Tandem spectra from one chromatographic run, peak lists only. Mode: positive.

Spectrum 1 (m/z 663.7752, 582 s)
663.768 100
117.090 9
157.121 7
389.244 6
108.084 6
175.129 4
449.268 4
177.111 4
447.288 4
87.043 4
433.273 4
361.217 3
233.173 3
432.766 3
99.079 3
519.325 3
305.154 3
395.249 3
505.337 3
479.280 3
461.283 3
133.085 3
403.245 2
261.129 2
432.267 2
521.327 2
391.222 2
421.238 2
435.250 2
551.330 2
144.075 2
347.201 2
609.374 2

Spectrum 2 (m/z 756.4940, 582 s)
756.493 100
133.086 10
739.467 5
166.092 5
553.318 5
177.111 5
527.329 5
393.214 5
117.090 4
115.075 4
381.230 4
347.199 4
367.216 4
651.415 4
349.180 4
410.254 4
469.783 4
519.329 4
411.252 4
382.224 4
468.791 3
87.043 3
187.110 3
89.057 3
725.453 3
537.316 3
563.355 3
233.171 3
504.315 3
505.316 3
695.432 3
637.397 3
439.267 3
623.395 3
175.134 3
432.269 3

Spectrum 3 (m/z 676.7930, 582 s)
447.287 100
389.246 49
115.075 47
313.198 43
349.181 43
175.132 39
157.120 37
621.414 35
233.173 34
380.241 34
505.329 32
177.112 31
117.090 29
371.234 29
133.084 28
537.322 28
425.255 26
512.320 26
563.375 25
512.820 24
622.406 23
367.213 23
673.093 23
186.122 22
331.205 22
375.232 21
144.075 21
99.079 21
506.337 21
351.225 21
570.359 20
396.236 20
674.115 20
409.260 20

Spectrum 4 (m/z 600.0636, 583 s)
600.062 100
447.286 9
563.370 9
511.336 8
117.089 8
419.258 8
389.244 8
505.326 7
289.156 7
429.279 5
482.306 5
103.072 5
390.253 4
593.385 4
371.235 4
313.191 4
438.284 4
361.221 4
395.745 4
460.285 4
564.375 4
215.147 4
357.215 4
380.243 4
438.784 4
387.235 4
147.104 4
395.250 4
477.297 4
453.282 4
197.115 3

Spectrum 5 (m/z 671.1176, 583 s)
389.246 100
305.154 90
454.281 86
396.233 85
175.129 79
447.291 74
505.327 73
425.255 69
445.269 64
421.236 63
653.405 61
117.089 61
512.322 59
338.195 57
363.197 55
115.075 52
483.301 49
89.060 49
432.260 48
563.370 47
367.217 47
409.260 47
541.843 46
595.359 46
351.724 41
496.326 41
133.084 41
99.077 40
483.793 40
371.239 40
454.782 39
537.321 37
331.208 37
438.784 36
144.073 36
621.414 36

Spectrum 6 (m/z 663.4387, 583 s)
663.436 100
117.090 9
447.284 7
389.246 6
621.406 5
505.332 5
331.204 5
99.080 4
175.131 4
409.262 4
432.267 4
595.358 4
563.373 3
115.075 3
380.243 3
461.789 3
438.278 3
108.083 3
421.234 3
363.198 3
89.059 3
133.085 3
319.171 3
433.269 3
490.307 3
157.124 3
461.287 3
374.223 3
373.220 3
607.385 3
497.819 2
593.389 2
487.319 2
503.316 2
460.292 2

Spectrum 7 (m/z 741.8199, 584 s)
741.817 100
117.090 4
151.083 4
175.132 3
99.079 3
447.282 3
115.075 3
446.278 3
108.083 3
491.313 3
519.329 3
461.282 3
477.293 3
133.084 3
89.059 3
535.341 3
233.176 3
607.388 3
349.179 3
739.486 3
389.220 2
410.262 2
388.238 2
173.100 2
483.305 2
463.285 2
511.321 2
433.274 2
725.458 2
377.216 2
391.229 2
651.427 2
425.254 2
418.247 2
478.294 2
195.115 2

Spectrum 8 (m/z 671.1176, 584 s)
117.089 100
363.196 84
389.247 81
447.288 78
396.233 58
570.358 58
421.236 57
305.153 57
479.276 54
233.173 52
425.760 52
99.080 52
454.277 51
505.327 51
621.407 50
483.800 47
425.255 47
653.400 46
563.368 45
115.074 44
665.444 40
648.748 40
367.716 39
157.123 39
175.131 39
313.198 39
409.262 38
380.746 37
380.246 36
461.303 36
483.301 36
607.390 36
133.083 35
351.220 34
409.767 34
438.783 33

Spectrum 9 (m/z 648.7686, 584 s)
648.760 100
447.290 8
389.248 7
117.089 7
108.085 6
175.132 6
377.211 6
233.172 6
493.291 6
157.123 5
419.252 5
115.074 5
239.147 4
563.367 4
133.085 4
505.330 4
507.307 4
435.251 4
497.315 4
621.414 4
319.168 4
313.201 3
439.272 3
565.357 3
593.372 3
405.240 3
157.106 3
551.328 3
375.228 3
186.122 3
477.294 3
371.235 3
468.293 3
99.079 3
176.135 3

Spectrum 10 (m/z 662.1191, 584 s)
117.089 100
447.286 72
175.132 61
389.250 53
461.283 52
505.330 50
233.172 49
609.377 48
377.211 47
319.173 45
133.083 45
621.413 43
115.074 43
563.371 41
177.110 37
331.207 36
108.086 36
157.121 34
548.349 32
157.101 31
380.240 28
549.355 28
659.098 28
432.263 28
438.278 28
551.336 27
461.782 27
313.195 27
435.252 27
371.238 26
479.280 26
496.321 26
491.317 25

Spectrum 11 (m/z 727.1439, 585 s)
727.142 100
133.083 5
117.090 5
115.074 4
425.261 4
99.079 3
403.240 3
175.133 3
361.217 3
89.058 3
233.174 3
374.229 3
177.112 3
333.183 3
695.451 3
191.128 3
593.384 3
475.297 2
621.414 2
419.259 2
424.266 2
447.283 2
507.304 2
352.215 2
454.276 2
591.384 2
504.319 2
371.235 2
461.287 2
405.238 2
377.210 2
497.309 2
503.311 2
523.303 2
410.246 2
239.146 2

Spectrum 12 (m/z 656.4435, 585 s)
447.287 100
374.223 70
117.089 69
389.247 59
435.254 59
461.287 59
403.245 58
563.370 58
505.328 58
519.326 54
377.209 54
175.132 48
313.195 45
115.074 44
432.262 43
133.084 42
319.169 41
345.202 41
548.854 41
331.205 40
177.109 40
548.348 39
438.284 36
151.084 33
371.239 31
490.307 30
403.742 30
402.239 28
186.121 27
635.404 27
461.786 26
448.289 26
409.260 26
233.170 25
261.127 25
621.413 25

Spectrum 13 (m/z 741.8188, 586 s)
741.817 100
117.088 8
233.174 5
447.288 5
549.344 5
621.413 4
563.367 4
177.109 3
115.073 3
433.266 3
108.085 3
607.389 3
727.435 3
505.322 3
651.423 3
507.310 3
475.303 3
175.129 3
687.778 3
375.240 3
469.283 3
491.296 2
144.077 2
477.300 2
133.087 2
389.248 2
188.104 2
643.409 2
520.314 2
418.256 2
739.466 2
87.043 2
625.366 2
89.059 2

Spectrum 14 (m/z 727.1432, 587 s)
727.142 100
115.075 6
117.089 5
133.084 4
505.321 4
233.173 4
389.249 3
447.279 3
439.270 3
99.080 3
437.224 3
433.273 3
563.364 3
593.378 3
477.292 2
491.311 2
172.102 2
432.266 2
411.243 2
695.440 2
177.112 2
371.235 2
723.484 2
621.414 2
410.249 2
431.268 2
158.090 2
682.443 2
425.257 2
512.311 2
653.405 2
361.211 2
366.222 2
439.777 2
440.266 2
419.256 2

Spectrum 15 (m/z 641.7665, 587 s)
447.286 100
439.271 70
117.089 62
389.246 61
563.367 49
438.279 47
175.132 43
526.337 42
409.261 42
505.331 38
233.172 38
497.314 36
381.230 36
410.253 36
391.227 35
410.754 35
177.112 35
313.195 35
449.269 35
468.287 34
333.187 34
621.411 32
115.074 32
342.213 30
503.309 30
446.277 30
438.779 29
390.251 29
99.080 28
381.730 28
491.311 28
565.354 27
157.099 26
439.774 26
380.240 25
603.402 25

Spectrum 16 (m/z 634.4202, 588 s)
634.415 100
389.244 9
505.326 6
117.090 6
438.282 5
447.285 5
405.238 5
175.130 5
391.225 4
108.083 4
621.414 4
417.256 4
579.359 4
233.170 4
347.196 4
115.074 4
333.185 4
99.079 4
446.276 4
563.370 4
388.234 3
87.042 3
623.386 3
489.299 3
313.191 3
449.262 3
157.121 3
429.277 3
467.296 3
565.350 3
433.269 3
619.393 3
371.236 3
351.720 3
380.740 3
97.065 2

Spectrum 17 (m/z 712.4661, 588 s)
712.464 100
117.090 6
563.363 4
133.083 4
621.407 3
433.272 3
447.282 3
477.294 3
377.211 3
431.277 2
175.131 2
475.294 2
535.335 2
157.119 2
99.079 2
505.325 2
438.277 2
391.219 2
709.463 2
625.366 2
233.174 2
679.450 2
607.396 2
381.229 2
375.229 2
410.254 2
639.388 2
581.335 2
419.254 2
492.309 2
374.220 2
388.232 2

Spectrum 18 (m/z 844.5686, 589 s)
844.570 100
447.288 5
505.326 5
563.370 4
389.245 4
175.131 4
621.411 4
737.492 4
679.452 4
790.513 3
790.175 3
186.120 3
790.845 3
233.174 3
795.533 2
622.412 2
313.194 2
157.102 2
117.090 2
561.351 2
99.082 2
796.531 2
791.170 2
680.454 2
197.112 2
738.491 1
331.208 1
564.371 1
448.284 1
234.168 1
387.228 1
176.133 1
790.288 1
371.234 1
793.518 1
712.127 1

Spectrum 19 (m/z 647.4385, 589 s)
505.326 100
563.370 76
644.082 70
497.307 69
389.245 65
117.089 65
447.287 57
439.271 50
313.196 47
410.250 41
449.268 41
333.184 40
468.288 40
445.276 38
255.155 36
233.176 35
390.251 35
380.742 35
545.355 34
409.253 33
496.830 33
438.277 33
622.418 32
380.236 31
101.094 31
643.748 30
519.316 30
351.219 30
87.043 29
642.409 29
644.416 29
623.389 28
381.232 28
275.138 28
215.142 26

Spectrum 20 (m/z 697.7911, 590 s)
697.787 100
117.089 7
108.083 5
175.131 4
389.240 3
361.215 3
115.073 3
87.042 3
133.085 3
563.371 3
391.225 3
453.282 3
477.290 2
549.350 2
521.320 2
545.358 2
651.412 2
581.347 2
419.249 2
468.292 2
505.326 2
425.255 2
454.277 2
447.288 2
453.783 2
99.079 2
371.236 2
537.316 2
396.236 2
377.212 2
449.273 2
366.219 2
403.242 2
177.110 2
388.231 2
490.299 2

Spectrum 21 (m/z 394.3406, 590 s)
394.341 100
134.095 25
322.249 5
323.253 5
135.097 2
206.114 2
324.260 2
133.084 1
106.062 1
120.047 1
124.069 1
219.114 1
199.904 1
323.306 1
355.240 1
282.217 1
105.033 1
133.860 1
251.165 1
331.197 1
109.099 1
136.100 1
280.759 1
335.189 1
336.266 1
196.054 1
96.040 1
119.072 1
264.768 1
158.952 1
211.133 1
385.288 1
290.180 1
389.227 1
134.032 1
172.181 1

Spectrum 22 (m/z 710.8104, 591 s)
117.089 100
563.361 93
621.406 92
447.280 81
707.115 81
389.239 69
707.455 68
679.443 68
175.131 64
233.170 60
407.215 49
438.281 49
505.321 49
697.430 48
157.118 48
133.085 43
144.075 41
409.260 41
418.249 40
349.177 40
393.206 39
108.083 39
467.300 38
708.120 38
380.234 37
186.120 36
331.199 35
255.155 34
421.234 33
177.110 32
622.413 31
371.232 30
707.784 30
503.312 29
549.347 29
570.350 29

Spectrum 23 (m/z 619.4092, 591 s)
619.405 100
539.998 55
477.981 25
558.009 25
393.967 14
475.986 13
413.973 13
455.981 11
447.284 8
206.964 7
331.951 7
541.008 7
389.245 7
457.977 7
415.967 6
505.328 5
117.089 5
289.940 5
331.203 5
274.930 5
351.954 5
353.952 5
175.131 5
287.946 5
563.367 5
559.016 5
361.213 4
352.940 4
311.943 4
245.934 4
521.320 4
333.945 4
424.268 4
453.292 4
329.955 4
493.999 4

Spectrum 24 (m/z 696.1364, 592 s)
117.089 100
447.285 77
157.121 76
389.245 63
175.131 53
563.369 51
133.085 49
233.173 49
108.081 47
621.406 46
692.781 45
505.328 45
371.235 42
87.044 42
454.276 42
425.253 41
421.235 41
380.238 38
363.193 38
99.078 37
115.074 37
595.359 37
679.449 34
215.145 33
144.074 32
396.232 31
653.402 31
581.339 31
479.277 30
403.242 29
409.758 29
693.113 29

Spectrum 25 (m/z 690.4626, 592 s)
454.278 100
117.090 70
447.287 65
512.317 61
537.313 60
389.244 60
157.120 58
396.236 56
563.365 55
363.194 54
331.204 53
512.818 52
421.234 51
338.190 51
175.130 49
233.172 47
115.073 46
483.801 45
133.083 44
177.110 44
505.326 44
438.278 43
305.152 42
380.241 42
595.359 41
313.196 40
483.298 39
479.278 39
371.234 38
653.396 36
433.270 36
431.269 35
688.447 34
425.258 34
367.216 34
461.282 34

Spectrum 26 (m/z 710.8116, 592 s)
563.362 100
447.282 89
389.239 87
175.132 86
505.325 77
679.453 68
707.459 66
708.128 66
117.089 58
534.328 57
418.246 56
621.403 51
697.428 50
349.184 49
707.787 48
233.170 47
707.116 44
639.385 43
476.794 42
177.111 38
166.089 38
186.121 37
313.194 35
554.358 35
371.233 34
564.364 34
133.084 34
350.181 34
331.202 31
375.231 30
407.219 29
465.263 29
409.761 29

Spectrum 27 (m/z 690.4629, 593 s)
389.246 100
117.090 99
454.276 81
447.286 76
396.237 75
175.130 70
313.194 66
363.196 58
425.256 57
371.237 54
512.814 51
679.453 47
409.261 46
133.084 46
467.306 44
653.398 43
479.276 42
483.801 42
186.123 41
537.314 39
483.300 39
425.763 38
380.240 37
438.283 37
448.294 37
512.313 36
621.407 36
380.747 35
115.073 35
157.105 34
563.368 34
375.230 34
595.361 34
432.258 34
367.217 34
233.174 32

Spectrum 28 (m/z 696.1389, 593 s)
505.327 100
175.130 91
117.090 88
679.450 87
447.290 86
483.299 81
621.413 76
595.353 73
692.780 71
389.245 64
363.190 62
396.237 62
563.369 60
425.257 56
115.073 50
693.118 50
692.441 50
512.315 46
313.195 45
581.347 43
421.237 43
305.154 42
409.264 41
448.289 41
133.084 40
380.238 40
233.171 39
467.302 38
157.122 38
396.741 36
367.215 36
108.084 35
374.217 35
438.282 34
429.277 33
197.111 33

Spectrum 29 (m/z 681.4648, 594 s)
679.453 100
447.286 100
505.331 85
389.246 85
175.131 68
403.240 63
115.074 62
99.079 56
621.409 54
490.306 53
117.089 53
157.121 51
371.237 51
377.210 50
433.271 49
563.374 48
409.262 47
177.113 43
421.238 43
678.440 42
432.265 41
133.085 41
548.348 39
564.371 39
89.058 39
667.415 39
609.376 38
435.253 38
319.170 36
549.351 35
491.309 34
197.114 33
87.044 33
233.173 32
448.291 32
331.207 32

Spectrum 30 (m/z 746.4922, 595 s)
746.491 100
117.090 6
233.177 4
405.239 4
175.131 3
483.293 3
115.074 3
367.221 3
454.280 3
521.325 3
433.272 3
562.872 3
519.321 2
692.445 2
158.094 2
417.256 2
679.442 2
89.060 2
371.230 2
388.233 2
424.766 2
723.482 2
410.251 2
495.280 2
439.272 2
695.447 2
711.438 2
133.084 2
548.354 2
697.458 2
197.113 2
454.775 2
505.325 2
698.131 2
482.306 2
697.790 2

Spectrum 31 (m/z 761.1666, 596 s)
761.164 100
177.111 5
117.089 5
527.332 4
361.217 4
737.494 3
563.368 3
475.299 3
437.228 3
717.151 3
133.084 3
144.074 3
175.134 3
115.073 3
440.261 3
99.079 3
157.124 3
679.448 3
448.287 3
520.816 3
534.332 3
541.341 3
432.254 2
539.298 2
579.358 2
549.351 2
651.421 2
346.184 2
483.296 2
391.227 2
453.785 2
549.839 2
358.212 2
637.412 2
87.042 2
396.232 2

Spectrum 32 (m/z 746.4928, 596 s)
746.492 100
117.090 5
115.073 5
175.131 4
99.080 3
133.085 3
157.123 3
233.172 3
445.279 2
410.756 2
535.336 2
447.273 2
313.197 2
563.368 2
425.252 2
439.778 2
453.281 2
737.496 2
331.204 2
144.076 2
433.273 2
469.301 2
446.278 2
637.399 2
491.320 2
497.309 2
709.468 2
363.197 2
681.430 2
221.143 2
393.205 2
505.327 2
621.417 2
683.426 2
438.268 2
424.265 2

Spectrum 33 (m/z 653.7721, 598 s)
653.767 100
447.288 7
117.090 5
505.328 5
347.200 5
233.171 4
446.282 4
389.248 4
391.227 3
621.409 3
313.194 3
108.084 3
115.074 3
637.405 3
563.371 3
371.235 3
562.367 3
215.160 3
79.064 3
565.358 3
87.044 3
438.279 2
175.131 2
197.112 2
463.285 2
380.242 2
475.300 2
331.206 2
417.260 2
433.269 2
405.243 2
579.373 2
375.226 2
133.084 2
186.122 2

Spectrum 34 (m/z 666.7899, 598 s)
389.247 100
117.090 85
563.374 81
505.328 76
447.289 72
663.437 70
175.132 69
233.173 63
157.123 54
371.235 54
506.329 54
313.196 50
497.319 48
507.307 47
391.224 45
333.186 45
468.292 45
439.275 44
409.261 44
410.253 44
621.417 39
467.301 39
526.332 37
565.354 37
381.234 36
380.238 36
351.223 36
433.274 36
438.281 34
439.769 32
555.351 32
663.769 30

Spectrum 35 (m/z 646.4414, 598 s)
117.089 100
446.283 94
405.242 83
330.199 77
447.286 73
463.282 69
347.203 65
371.239 65
389.246 65
505.328 64
563.370 60
351.216 59
475.302 57
409.258 52
313.195 51
331.205 48
621.410 48
533.342 48
388.240 47
233.174 40
175.131 40
395.242 39
491.313 38
157.102 38
133.084 37
579.370 37
521.327 37
359.218 36
361.218 36
115.074 36
380.743 35
409.766 35
504.821 34
417.256 34
186.121 33
433.273 33

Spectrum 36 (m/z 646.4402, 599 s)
417.264 100
117.090 91
389.247 83
463.282 79
447.288 78
505.328 73
380.242 72
175.132 68
446.276 66
504.322 65
475.299 64
446.785 62
313.196 55
115.075 54
233.172 52
409.263 51
388.238 49
405.241 48
562.867 47
133.084 47
621.410 46
475.804 45
387.233 42
563.366 41
562.367 40
503.315 40
157.121 37
504.828 36
388.749 36
438.782 36
579.369 36
351.224 35
347.201 35
375.236 34
371.238 33
438.287 32

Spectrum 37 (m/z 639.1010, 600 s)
639.092 100
117.090 10
108.085 9
447.288 9
389.247 8
563.370 8
405.242 8
175.132 6
505.329 6
233.172 5
477.298 5
115.075 5
395.244 5
87.043 5
463.284 5
419.257 4
157.121 4
637.401 4
487.321 3
453.287 3
579.367 3
390.247 3
347.201 3
621.411 3
387.235 3
511.326 3
420.256 3
453.778 3
429.278 3
506.332 3
361.218 3
215.141 3
255.154 3
137.104 3
564.369 3
619.396 3

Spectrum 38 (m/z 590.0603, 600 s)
590.059 100
389.250 7
447.291 6
505.330 5
438.297 4
117.089 4
563.374 4
380.241 3
409.265 3
342.214 3
87.044 3
467.811 3
448.286 3
438.781 2
564.384 2
175.132 2
433.269 2
496.324 2
157.120 2
197.112 2
467.308 2
255.149 2
371.239 2
429.772 2
503.303 2

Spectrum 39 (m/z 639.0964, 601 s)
639.091 100
447.288 7
108.085 7
621.412 6
117.090 6
563.374 6
505.331 6
389.249 5
453.290 4
361.216 4
313.194 4
115.072 4
186.125 4
419.259 3
409.263 3
175.130 3
342.217 3
157.120 3
380.238 3
371.234 3
477.298 3
482.310 3
357.223 3
375.229 3
593.378 3
99.082 3
366.731 3
535.337 3
405.242 3
448.294 2
463.283 2
205.143 2
347.199 2
511.329 2
540.340 2
331.212 2

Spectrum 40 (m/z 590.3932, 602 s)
590.393 100
447.290 8
389.246 5
331.205 5
117.091 5
563.366 5
505.330 5
380.241 5
496.333 5
322.706 4
157.122 4
467.801 4
448.295 3
108.085 3
554.862 3
313.194 3
371.232 3
564.380 3
506.333 3
554.356 3
587.410 3
555.361 3
525.343 3
438.283 3

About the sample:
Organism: Mus musculus
Instrument: maXis
Time: day of treatment: d3
Material: feces
Method: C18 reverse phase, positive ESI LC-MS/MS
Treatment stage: Treatment
Treatment: drinking water only (control)
Repository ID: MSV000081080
